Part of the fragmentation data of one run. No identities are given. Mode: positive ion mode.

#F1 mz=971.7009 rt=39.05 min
954.7466 136
953.6787 999
940.7919 56
939.7485 423
249.0755 150

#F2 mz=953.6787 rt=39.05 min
673.5406 139
655.5237 253
603.4938 99
599.4078 356
585.4294 465
529.3946 571
449.3735 79
407.4112 113
249.1070 999
231.1212 154

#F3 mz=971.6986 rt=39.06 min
954.7786 69
953.6624 999
940.6813 49
939.7226 447
249.0527 153

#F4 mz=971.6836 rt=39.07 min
953.6472 999
939.7370 461
803.8646 36
248.9752 141

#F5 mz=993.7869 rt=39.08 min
975.8394 542
962.9313 246
961.7825 999
882.9675 169
881.9116 487
826.9216 195
825.8178 834
745.9451 581
289.1028 150
270.9885 652

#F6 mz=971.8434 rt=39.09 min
954.8230 234
953.8154 999
940.8503 109
939.7947 441
803.7888 31
249.0821 179

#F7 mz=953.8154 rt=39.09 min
673.5540 142
655.5247 299
603.4676 200
599.5225 566
585.5272 522
529.3605 532
505.5261 71
357.2542 88
249.1071 999
230.9628 229

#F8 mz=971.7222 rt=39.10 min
954.6458 54
953.6802 999
940.8083 33
939.7168 401
803.7312 40
249.0477 159

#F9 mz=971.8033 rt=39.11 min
953.7047 999
953.0955 123
939.8230 492
803.6953 34
248.9956 138

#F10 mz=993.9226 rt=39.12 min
976.9399 168
975.8232 551
962.7859 221
961.8333 850
881.8752 409
826.9153 208
825.9017 999
745.9412 407
289.0408 123
271.0639 622

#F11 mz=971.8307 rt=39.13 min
954.6830 259
953.7078 999
940.7535 106
939.7229 423
803.7066 34
249.0559 156
231.1193 31

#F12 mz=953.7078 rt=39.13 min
921.7537 64
673.4802 89
655.6690 259
603.3999 156
599.4357 302
585.4859 501
529.2863 414
449.4930 87
249.0857 999
230.9767 159

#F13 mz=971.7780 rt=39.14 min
954.8456 37
953.6935 999
940.8958 55
939.7568 476
249.1469 138

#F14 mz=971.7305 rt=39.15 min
953.7238 999
939.7709 362
803.7128 32
249.1541 143

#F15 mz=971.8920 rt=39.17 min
954.7429 313
953.7390 999
940.7468 135
939.7359 445
803.8135 36
249.0544 175

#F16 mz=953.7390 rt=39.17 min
673.6083 84
655.4722 214
603.4819 184
600.4754 75
599.4413 432
585.4199 419
529.3953 458
249.0097 999
231.0409 219
217.0741 71

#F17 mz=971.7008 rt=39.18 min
954.6943 75
953.7114 999
939.7010 427
803.8294 32
249.0509 179

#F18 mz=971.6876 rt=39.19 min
953.7557 999
939.6816 488
937.7612 32
249.0979 193
231.0818 34

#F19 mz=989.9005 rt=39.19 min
987.7966 999
973.8359 871
971.7747 166
959.6671 190
953.5660 178
921.9531 142
823.8676 935
743.7289 698
713.3857 180
271.1154 295

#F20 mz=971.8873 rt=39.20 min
954.7617 276
953.6853 999
940.7434 125
939.6762 438
249.0024 170

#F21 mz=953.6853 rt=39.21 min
723.6059 65
673.6585 89
655.5575 223
603.3541 97
599.5143 421
585.5151 431
529.4560 449
435.3336 78
249.0329 999
231.0550 219

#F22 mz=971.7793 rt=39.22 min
954.9016 39
953.7820 999
953.1699 63
939.8098 412
803.6511 42
249.1610 160

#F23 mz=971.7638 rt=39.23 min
953.6871 999
953.0765 90
951.7892 33
939.7553 409
249.0436 118

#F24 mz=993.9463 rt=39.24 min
975.8959 570
962.9103 252
961.8423 999
882.7512 172
881.7719 419
826.8738 219
825.8746 841
746.9155 170
745.8438 687
271.0869 614

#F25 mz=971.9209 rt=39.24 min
954.7273 337
953.7083 999
940.7876 130
939.7342 436
249.0500 178
231.0835 30

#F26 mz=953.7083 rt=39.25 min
673.5857 100
655.5635 198
603.3979 139
599.5237 411
585.5778 488
529.2835 489
519.6511 75
357.3824 88
249.1310 999
231.0147 179

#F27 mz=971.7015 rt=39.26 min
954.7358 71
953.7966 999
939.7935 438
803.8095 48
249.1874 154

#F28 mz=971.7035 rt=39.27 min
953.7902 999
939.7717 421
803.5993 32
249.0505 143

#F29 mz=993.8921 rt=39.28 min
975.8931 381
962.8726 248
961.8950 928
881.9288 493
826.8419 223
825.8821 999
747.0035 191
745.8519 472
527.5293 186
271.0426 727

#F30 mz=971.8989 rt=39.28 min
954.7190 293
953.6774 999
940.7231 146
939.7351 435
803.7816 33
249.0965 164

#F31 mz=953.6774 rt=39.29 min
673.3655 63
656.6320 62
655.5906 219
603.4080 179
599.5151 256
585.5351 463
529.3219 497
519.5952 63
249.0556 999
231.0412 127

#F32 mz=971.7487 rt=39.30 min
954.6644 78
953.6238 999
939.6880 423
249.0439 154

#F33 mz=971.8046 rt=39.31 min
953.7009 999
939.8544 543
249.1752 144

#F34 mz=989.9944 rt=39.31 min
987.8023 513
973.7605 350
971.5799 314
959.7910 999
879.9141 241
823.7908 605
743.9171 537
713.3254 178
643.6334 134
271.0379 550

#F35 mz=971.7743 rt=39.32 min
954.7476 207
953.7993 999
940.7590 93
939.8004 433
803.8568 38
249.0999 153

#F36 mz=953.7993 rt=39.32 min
673.3375 101
655.4896 308
603.5603 144
599.4976 469
585.4144 565
529.2905 407
449.5248 94
337.3667 201
249.1255 999
231.0656 144

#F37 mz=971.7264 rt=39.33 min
954.7116 114
953.6902 999
939.7258 371
249.0717 131
231.1673 31

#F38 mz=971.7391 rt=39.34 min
953.7744 999
939.7316 458
803.7524 36
249.0299 142

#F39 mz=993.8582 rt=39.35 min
993.8701 999
991.9023 50
975.8167 193
962.8484 81
961.8146 299
882.0119 136
826.9828 75
825.9099 270
745.9791 164
271.0971 190

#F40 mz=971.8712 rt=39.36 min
954.7214 280
953.7402 999
940.8217 128
939.7335 437
249.1080 157

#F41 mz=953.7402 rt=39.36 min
673.4528 92
655.6317 161
603.3539 204
599.4437 348
586.5820 82
585.4709 386
529.3746 405
357.2525 76
249.0430 999
231.0710 143

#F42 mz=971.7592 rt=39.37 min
953.6334 999
951.6924 40
939.6928 480
803.6840 44
249.0732 165

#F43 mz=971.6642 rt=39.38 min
954.7352 231
953.7180 999
940.8217 96
939.7516 520
803.7167 50
249.1115 160

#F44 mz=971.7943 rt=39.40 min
954.7960 182
953.6926 999
940.8050 88
939.7228 431
803.7507 34
249.0023 164

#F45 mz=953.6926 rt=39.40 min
673.5380 129
655.5556 181
603.4678 271
599.3975 354
586.4661 68
585.4227 565
529.3658 386
407.4725 209
249.1692 999
231.0719 144

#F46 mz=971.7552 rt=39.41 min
953.8547 999
953.1989 113
951.8315 42
939.7311 414
249.0405 165
231.1328 37

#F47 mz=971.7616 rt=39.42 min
953.7518 999
951.7488 31
939.7556 390
803.7569 33
248.9651 126

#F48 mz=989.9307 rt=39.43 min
987.7495 332
973.7631 540
971.8963 117
970.2654 141
959.9280 999
879.8632 730
823.9033 726
743.8849 361
525.4368 254
270.9699 477

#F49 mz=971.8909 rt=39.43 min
954.7410 275
953.7786 999
940.7558 128
939.8242 449
803.7390 35
249.1950 171
231.0253 30

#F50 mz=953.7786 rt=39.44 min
655.6121 208
603.4665 129
599.4385 339
585.3107 450
529.4188 452
449.3584 110
407.4256 167
337.3826 246
249.1505 999
231.1019 239

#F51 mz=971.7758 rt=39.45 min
954.7696 113
953.7603 999
953.0654 88
939.7538 552
803.9083 66
249.1605 159
231.1704 33

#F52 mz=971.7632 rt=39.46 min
953.9219 999
953.3141 274
951.8376 104
939.8666 579
803.7437 37
249.1334 195

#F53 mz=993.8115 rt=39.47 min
993.8150 999
991.7876 79
975.8911 133
962.9449 85
961.8518 296
881.8492 112
826.9067 73
825.8560 330
745.8166 160
271.1144 196

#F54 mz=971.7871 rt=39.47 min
954.7396 242
953.6306 999
940.8172 97
939.6658 490
249.1272 178

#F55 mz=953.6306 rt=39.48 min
673.5580 82
655.5648 275
603.4073 179
599.4626 424
585.4836 608
529.3354 498
435.3716 77
427.4650 81
248.9974 999
231.0653 226

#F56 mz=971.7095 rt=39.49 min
954.8404 40
953.7442 999
939.7642 422
803.9031 31
249.1553 133

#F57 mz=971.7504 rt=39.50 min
953.8328 999
953.2177 193
951.7436 78
939.8925 612
937.7212 36
803.8846 50
249.1677 228

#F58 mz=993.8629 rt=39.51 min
991.8513 515
975.8023 510
961.7991 999
899.9011 86
881.9160 492
825.8029 976
823.9282 65
746.0115 516
527.4554 128
271.0114 563

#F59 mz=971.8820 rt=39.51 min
954.7352 317
953.7583 999
940.7553 145
939.8217 389
939.1966 40
803.7283 33
249.1323 165

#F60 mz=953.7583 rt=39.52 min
673.5946 112
655.5106 185
603.4660 190
599.4609 333
585.5333 614
529.4359 423
435.5125 61
249.0123 999
231.0473 203
217.0933 55

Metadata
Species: Natrarchaeobius haloalkaliphilus
MS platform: LTQ XL
Study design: Intact polar lipids of halo(alkali)philic archaea from hypersaline lakes were profiled, one run per strain. The design is a survey of lipid composition across species, with no experimental treatment.
Material: archaeal biomass lipid extract
Setting: hypersaline lake isolate
Title: Lipidome of archaea From Hypersaline Lakes2
Tags: amylolytic natronoarchaea, sulfur-respiring haloarchaea, hypersaline lakes, lipids, archaea
